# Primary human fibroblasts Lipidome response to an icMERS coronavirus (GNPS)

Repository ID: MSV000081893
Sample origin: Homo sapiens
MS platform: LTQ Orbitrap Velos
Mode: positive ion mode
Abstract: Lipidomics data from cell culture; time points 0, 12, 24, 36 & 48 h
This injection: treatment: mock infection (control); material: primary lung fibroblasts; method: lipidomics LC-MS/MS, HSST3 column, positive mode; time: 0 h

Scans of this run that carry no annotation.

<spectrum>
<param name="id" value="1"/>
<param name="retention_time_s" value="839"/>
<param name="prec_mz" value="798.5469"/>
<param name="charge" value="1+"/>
<productMz>133.086 277.216 278.219 233.189 234.193 134.089 227.200 121.064 177.111 165.090 279.222 147.080 235.196 131.070</productMz>
<h>1000 436 410 394 301 256 215 205 192 181 174 162 114 110</h>
</spectrum>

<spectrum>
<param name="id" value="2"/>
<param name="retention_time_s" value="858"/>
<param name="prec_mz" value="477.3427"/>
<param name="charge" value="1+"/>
<productMz>390.276 459.428 445.296 460.337 468.784 417.319 419.473 421.343 391.109</productMz>
<h>1000 122 85 81 60 29 26 22 20</h>
</spectrum>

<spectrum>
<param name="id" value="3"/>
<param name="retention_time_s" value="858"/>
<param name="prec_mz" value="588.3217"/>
<productMz>571.294 135.080 136.083 326.182 286.151 327.185 285.148 287.154 325.179 133.064 421.226 173.095 420.223 134.068</productMz>
<h>1000 447 242 180 172 144 113 111 101 75 62 41 41 37</h>
</spectrum>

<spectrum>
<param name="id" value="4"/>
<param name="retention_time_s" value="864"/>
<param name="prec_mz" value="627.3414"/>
<productMz>609.507 489.456 618.760 610.469 567.492 309.245 569.379 527.192 595.571 615.835 592.441 571.506 497.418 583.490</productMz>
<h>1000 772 723 679 507 302 263 259 223 214 188 182 172 156</h>
</spectrum>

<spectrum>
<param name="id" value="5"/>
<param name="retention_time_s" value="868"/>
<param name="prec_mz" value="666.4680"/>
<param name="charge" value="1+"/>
<productMz>133.085 278.218 277.215 582.382 564.372 134.089 279.222 233.189 234.192 177.111 165.090 121.065 90.063 147.080</productMz>
<h>1000 451 414 350 325 288 258 246 240 208 195 161 119 109</h>
</spectrum>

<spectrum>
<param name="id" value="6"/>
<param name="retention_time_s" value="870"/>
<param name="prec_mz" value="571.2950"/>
<productMz>135.080 136.083 326.182 286.151 285.147 327.185 571.294 287.154 325.178 173.095 133.064 174.098 137.086 134.068</productMz>
<h>1000 480 264 256 195 182 156 150 138 98 83 67 55 39</h>
</spectrum>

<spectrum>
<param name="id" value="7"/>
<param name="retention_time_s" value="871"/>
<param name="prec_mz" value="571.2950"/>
<productMz>327.237 286.223 326.228 285.205 325.241 328.262 135.018 287.264 136.067 553.517 266.170 329.252 265.190 459.480</productMz>
<h>1000 982 968 829 663 527 472 409 304 299 281 281 277 276</h>
</spectrum>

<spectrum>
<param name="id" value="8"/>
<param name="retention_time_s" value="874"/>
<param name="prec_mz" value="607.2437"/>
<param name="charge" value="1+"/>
<productMz>379.132 589.564 323.077 551.529 547.237 590.496 380.090 505.425 575.432 549.434 588.651 531.374 519.402 495.398</productMz>
<h>1000 250 244 242 98 84 75 67 66 64 62 57 51 51</h>
</spectrum>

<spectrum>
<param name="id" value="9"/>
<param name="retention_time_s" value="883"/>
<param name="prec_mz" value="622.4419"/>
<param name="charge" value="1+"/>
<productMz>133.086 278.219 277.216 134.089 279.222 233.189 177.111 165.090 234.193 121.064 166.094 90.063 178.115 147.080</productMz>
<h>1000 474 406 336 315 264 239 237 229 198 151 122 112 112</h>
</spectrum>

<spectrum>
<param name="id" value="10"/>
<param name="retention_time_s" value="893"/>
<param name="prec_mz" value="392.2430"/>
<productMz>392.243 308.186 307.183 306.180 309.169 364.247</productMz>
<h>1000 1000 722 233 27 22</h>
</spectrum>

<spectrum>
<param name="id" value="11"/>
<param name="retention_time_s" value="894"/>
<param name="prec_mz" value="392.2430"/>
<productMz>307.180 308.170 306.179 392.243 374.251 309.125 363.276 364.256 224.114 289.252</productMz>
<h>1000 645 321 278 99 94 54 45 38 23</h>
</spectrum>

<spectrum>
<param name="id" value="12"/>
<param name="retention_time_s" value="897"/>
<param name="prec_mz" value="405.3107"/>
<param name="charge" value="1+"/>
<productMz>170.122 169.119 387.322 155.114 170.943 388.259 279.197 348.278 330.311</productMz>
<h>1000 255 90 41 35 33 28 26 24</h>
</spectrum>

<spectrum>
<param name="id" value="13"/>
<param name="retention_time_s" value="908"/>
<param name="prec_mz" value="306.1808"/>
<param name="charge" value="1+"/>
<productMz>223.138 222.176 288.308 289.305 184.191 287.325 183.156 250.170 235.264</productMz>
<h>1000 485 210 89 82 75 66 66 63</h>
</spectrum>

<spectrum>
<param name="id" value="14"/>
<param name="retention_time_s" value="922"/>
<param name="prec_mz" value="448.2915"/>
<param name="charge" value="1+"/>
<productMz>227.199 133.085 390.239 306.180 279.229 177.111 210.147 154.146 353.933 121.146 140.849 336.026 184.800 174.948</productMz>
<h>1000 284 188 96 66 64 38 33 31 29 28 28 27 27</h>
</spectrum>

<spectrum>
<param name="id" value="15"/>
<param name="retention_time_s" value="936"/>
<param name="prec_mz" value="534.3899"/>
<productMz>133.085 405.237 517.361 134.089 279.222 278.219 165.090 277.216 404.235 177.111 166.094 121.064 178.115 135.090</productMz>
<h>1000 569 476 418 405 373 344 339 313 285 246 199 173 164</h>
</spectrum>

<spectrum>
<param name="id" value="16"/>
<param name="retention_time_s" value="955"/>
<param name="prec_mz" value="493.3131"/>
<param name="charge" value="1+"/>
<productMz>475.348 375.291 476.376 433.370 415.296 461.230 435.486 419.245 430.812 487.363 457.377 437.366 102.135 392.397</productMz>
<h>1000 366 287 242 160 135 131 103 93 71 65 62 57 54</h>
</spectrum>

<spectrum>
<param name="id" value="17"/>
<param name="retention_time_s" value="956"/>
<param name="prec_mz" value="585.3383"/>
<productMz>216.122 585.336 371.217 123.117 324.216 202.106 176.091 331.185 298.200 242.138 538.336 397.232 416.227 159.065</productMz>
<h>1000 715 651 260 60 51 48 47 44 42 33 33 22 22</h>
</spectrum>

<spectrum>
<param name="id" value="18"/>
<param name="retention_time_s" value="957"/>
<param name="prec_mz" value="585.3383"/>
<productMz>371.236 216.123 538.426 298.281 568.489 372.249 567.527 416.363 453.412 331.307 525.402 527.500 539.385 159.124</productMz>
<h>1000 550 115 78 68 65 56 50 48 40 39 37 31 30</h>
</spectrum>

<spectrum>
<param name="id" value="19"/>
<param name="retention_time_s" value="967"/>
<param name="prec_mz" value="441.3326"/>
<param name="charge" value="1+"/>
<productMz>423.254 424.319 392.100 319.182 381.250 409.309 383.384 283.300 343.039 301.211 269.309 395.371 385.211 405.418</productMz>
<h>1000 577 472 336 284 239 182 173 146 140 133 125 119 107</h>
</spectrum>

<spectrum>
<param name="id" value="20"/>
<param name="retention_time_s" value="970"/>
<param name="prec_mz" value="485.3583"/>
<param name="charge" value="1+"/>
<productMz>467.455 425.308 468.351 427.370 453.376 397.245 411.406 355.269 426.370 476.551 353.304 325.253 395.349 371.378</productMz>
<h>1000 712 673 409 256 202 161 144 138 121 120 118 112 110</h>
</spectrum>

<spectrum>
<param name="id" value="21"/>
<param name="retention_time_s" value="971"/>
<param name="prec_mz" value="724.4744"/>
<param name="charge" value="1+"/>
<productMz>103.039 104.042 278.219 277.216 233.189 234.193 147.065 165.090 121.065 105.043 279.222 133.085 147.080 235.117</productMz>
<h>1000 177 162 153 105 99 85 69 68 56 53 52 51 34</h>
</spectrum>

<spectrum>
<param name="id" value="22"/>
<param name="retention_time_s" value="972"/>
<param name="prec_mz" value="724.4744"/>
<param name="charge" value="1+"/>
<productMz>706.471 707.523 235.085 277.218 278.204 594.379 279.129 321.270 236.049 322.257 595.373 191.121 323.258 593.301</productMz>
<h>1000 596 353 312 305 286 258 179 175 165 129 99 98 93</h>
</spectrum>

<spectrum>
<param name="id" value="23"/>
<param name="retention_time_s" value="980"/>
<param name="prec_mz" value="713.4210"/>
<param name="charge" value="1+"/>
<productMz>298.196 499.341 216.067 581.517 500.335 695.328 704.587 696.370 416.346 299.178 678.630 166.057 525.442 582.420</productMz>
<h>1000 867 271 201 107 105 85 68 67 50 38 34 32 31</h>
</spectrum>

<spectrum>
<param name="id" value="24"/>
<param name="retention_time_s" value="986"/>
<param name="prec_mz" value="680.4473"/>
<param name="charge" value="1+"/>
<productMz>103.039 104.042 233.189 121.064 105.043 234.192 277.215 278.218 279.221 147.080 147.064 165.090 122.068 235.196</productMz>
<h>1000 191 126 99 83 81 77 72 55 50 44 42 38 37</h>
</spectrum>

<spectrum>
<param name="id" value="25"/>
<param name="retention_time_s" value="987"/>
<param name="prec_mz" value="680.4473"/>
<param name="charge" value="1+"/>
<productMz>663.504 662.542 235.105 278.229 277.238 550.379 551.375 279.166 322.253 236.115 323.230 321.277 280.208 549.391</productMz>
<h>1000 670 369 333 302 285 276 269 256 193 188 169 101 93</h>
</spectrum>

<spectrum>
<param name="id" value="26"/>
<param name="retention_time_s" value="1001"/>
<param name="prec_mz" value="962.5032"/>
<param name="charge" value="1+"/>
<productMz>777.577 493.325 945.698 944.887 209.129 877.668 930.544 494.113 733.608 899.546</productMz>
<h>1000 856 310 116 69 27 25 21 21 20</h>
</spectrum>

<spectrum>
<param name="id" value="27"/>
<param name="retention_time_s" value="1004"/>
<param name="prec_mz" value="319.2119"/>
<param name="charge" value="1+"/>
<productMz>197.139 301.227 263.257 207.187 261.188 273.240 302.200 245.206 149.125 259.262 235.252 193.159 291.257 277.225</productMz>
<h>1000 858 689 155 140 128 111 105 101 91 89 88 79 73</h>
</spectrum>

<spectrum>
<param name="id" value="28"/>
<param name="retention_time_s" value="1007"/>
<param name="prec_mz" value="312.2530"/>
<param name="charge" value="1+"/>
<productMz>183.087 294.258 281.228 295.272 263.274 284.289</productMz>
<h>1000 173 157 78 29 27</h>
</spectrum>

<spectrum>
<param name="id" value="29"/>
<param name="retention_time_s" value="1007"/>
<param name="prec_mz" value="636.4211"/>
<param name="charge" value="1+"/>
<productMz>103.039 104.042 278.219 277.215 233.189 105.043 279.222 165.090 234.192 121.064 147.065 133.085 235.195 636.427</productMz>
<h>1000 210 129 129 93 87 85 84 81 79 74 42 39 39</h>
</spectrum>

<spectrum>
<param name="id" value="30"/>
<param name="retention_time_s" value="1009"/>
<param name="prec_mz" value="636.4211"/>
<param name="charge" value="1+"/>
<productMz>619.512 507.371 506.399 279.208 235.142 278.237 277.235 618.649 323.275 322.275 236.141 237.126 280.236 321.273</productMz>
<h>1000 420 201 196 191 177 166 151 148 121 121 100 83 74</h>
</spectrum>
